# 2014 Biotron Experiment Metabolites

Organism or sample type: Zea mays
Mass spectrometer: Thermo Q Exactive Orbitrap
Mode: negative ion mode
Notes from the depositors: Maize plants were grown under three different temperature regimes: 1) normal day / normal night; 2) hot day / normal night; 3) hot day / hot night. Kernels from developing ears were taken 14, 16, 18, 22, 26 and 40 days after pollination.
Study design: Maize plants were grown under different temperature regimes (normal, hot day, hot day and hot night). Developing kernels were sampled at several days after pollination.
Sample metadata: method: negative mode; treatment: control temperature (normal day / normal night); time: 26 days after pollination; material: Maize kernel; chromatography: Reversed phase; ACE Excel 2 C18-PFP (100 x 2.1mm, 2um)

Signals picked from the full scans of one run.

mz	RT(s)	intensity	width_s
140.986	553	5.9e4	4
419.192	553	5.8e4	5
908.237	553	1.6e5	8
113.017	553	4.6e4	10
526.193	553	4.4e4	4
101.024	554	7.2e4	45
629.163	554	9.1e4	9
140.986	554	5.0e4	2
496.183	555	6.2e4	4
547.149	555	6.4e4	5
548.138	556	5.7e4	4
223.061	557	2.6e5	5
114.990	557	1.5e5	200
541.147	557	2.1e5	7
75.008	557	1.2e5	8
90.994	557	4.5e4	6
112.973	558	7.8e4	3
146.961	558	1.8e5	25
193.050	558	4.4e4	7
153.019	559	2.1e5	6
271.050	559	4.9e4	5
277.066	560	2.0e5	4
339.036	560	3.4e4	5
345.054	560	6.1e4	4
93.007	562	1.0e5	190
113.017	562	4.9e4	10
313.129	562	3.6e4	6
359.135	563	7.1e4	6
341.160	563	5.2e4	4
75.008	564	1.1e5	7
545.142	564	5.4e4	4
145.087	564	2.2e5	11
303.051	565	3.1e5	5
899.237	565	1.0e5	4
213.074	565	8.5e4	10
804.711	565	8.3e4	15
91.013	565	4.8e4	17
371.038	566	3.8e4	5
815.702	566	3.3e4	5
180.989	566	1.2e5	16
805.713	566	3.9e4	12
140.986	567	6.3e4	12
980.256	567	3.4e4	4
112.973	567	7.1e4	6
90.994	567	4.3e4	13
340.212	567	4.0e4	6
571.157	567	7.0e4	4
805.210	568	7.7e4	16
113.110	568	3.6e4	5
96.960	568	2.0e5	5
244.985	568	3.8e5	18
140.986	569	5.7e4	2
89.024	569	1.8e5	14
146.961	569	1.7e5	6
199.097	569	5.8e4	7
643.187	570	6.7e4	4
91.013	571	4.7e4	10
243.123	571	3.7e4	8
574.157	571	2.6e5	5
75.008	572	1.1e5	7
140.986	572	6.0e4	3
892.243	573	7.5e4	10
112.953	573	5.0e4	9
578.151	573	7.2e4	10
146.961	574	1.6e5	5
395.211	574	1.6e5	4
529.191	574	2.6e5	5
112.972	574	6.7e4	2
118.993	574	5.0e4	31
597.180	574	4.1e4	4
214.144	575	1.3e5	4
129.019	575	4.9e4	5
113.017	575	4.3e4	8
379.152	575	1.4e5	4
547.139	576	1.4e5	4
473.134	576	1.2e5	4
401.134	576	8.1e4	4
687.361	576	7.2e4	2
541.120	576	6.9e4	4
441.153	576	6.5e4	4
140.986	576	6.3e4	9
709.343	576	4.7e4	3
609.108	576	3.7e4	4
797.213	576	3.7e4	16
443.101	576	3.6e4	3
615.126	576	4.6e4	4
469.122	576	4.1e4	6
227.093	577	8.7e4	5
642.144	577	5.7e4	5
89.024	577	1.8e5	4
925.250	577	6.4e4	13
92.007	578	2.0e5	8
796.711	581	4.9e4	13
243.123	581	3.8e4	5
753.224	581	3.8e4	5
883.243	582	3.5e4	6
303.135	583	7.8e4	5
140.986	583	6.8e4	2
227.129	583	5.6e4	4
813.718	583	4.0e4	21
75.008	584	1.1e5	13
146.961	584	1.6e5	7
813.217	585	5.4e4	14
140.986	586	6.8e4	2
90.994	586	4.4e4	6
96.960	587	2.1e5	18
449.276	587	6.3e4	4
529.191	588	4.7e4	5
237.113	588	8.6e4	5
146.961	588	1.7e5	5
159.103	588	4.1e4	7
171.103	589	1.5e5	16
90.994	589	4.7e4	2
98.955	590	4.5e4	106
129.019	590	4.2e4	14
140.986	590	7.2e4	4
112.953	590	5.3e4	14
455.072	590	5.2e4	5
409.176	590	4.1e4	5
197.963	591	5.3e4	87
91.013	591	4.4e4	5
257.100	591	4.0e4	15
113.018	591	5.1e4	2
144.045	591	3.6e4	10
189.113	592	1.5e5	15
96.960	593	2.0e5	9
154.996	593	7.1e4	238
101.024	594	8.2e4	77
442.244	594	6.3e4	4
543.207	594	3.7e4	6
75.008	594	1.1e5	7
565.156	594	3.8e4	5
439.186	595	7.8e4	4
140.986	595	7.5e4	10
146.923	595	4.1e4	304
474.216	596	4.8e4	4
129.019	596	4.2e4	22
112.972	597	6.9e4	8
223.095	597	7.6e4	4
201.113	598	3.1e5	5
287.056	598	1.4e5	5
75.008	598	1.2e5	16
562.157	600	2.5e5	4
100.004	600	6.8e4	54
113.017	600	5.5e4	10
96.960	600	2.1e5	2
409.176	600	1.4e5	4
630.145	600	6.1e4	3
558.162	600	5.2e4	5
112.954	600	5.2e4	8
331.155	600	3.4e4	4
578.151	600	2.1e5	4
646.139	600	4.4e4	4
183.992	600	4.3e4	28
624.156	601	6.5e4	4
228.994	602	3.3e5	39
317.066	602	1.1e5	5
193.051	602	4.5e4	5
909.257	602	3.4e4	10
343.212	602	3.5e4	6
701.220	602	3.4e4	4
113.110	603	3.7e4	3
485.193	604	4.0e4	5
146.961	605	1.8e5	19
241.108	605	4.1e4	6
137.024	605	2.1e5	11
96.960	605	2.0e5	6
439.187	605	1.0e5	5
205.012	605	4.6e4	8
239.092	605	3.5e4	5
195.103	606	3.5e4	5
90.994	606	3.8e4	5
454.244	607	9.5e4	4
411.039	607	6.8e4	4
228.160	609	2.1e5	5
296.147	609	3.5e4	4
140.986	610	7.5e4	6
347.244	610	5.3e4	4
685.200	610	5.9e4	4
701.220	611	3.5e4	4
381.028	612	1.4e5	5
347.109	612	3.9e4	5
90.994	613	4.2e4	14
75.008	614	1.1e5	3
329.233	614	6.3e4	4
591.170	615	4.4e4	5
449.276	615	3.4e4	7
728.209	616	3.8e4	4
586.218	616	1.0e5	4
913.530	616	6.5e4	2
935.511	616	4.4e4	3
554.238	616	4.2e4	3
582.207	616	3.4e4	5
660.224	617	1.1e5	4
514.218	617	8.6e4	5
654.207	617	5.5e4	3
80.974	617	7.3e4	677
129.019	617	4.2e4	10
155.071	618	4.7e4	7
113.017	618	5.3e4	9
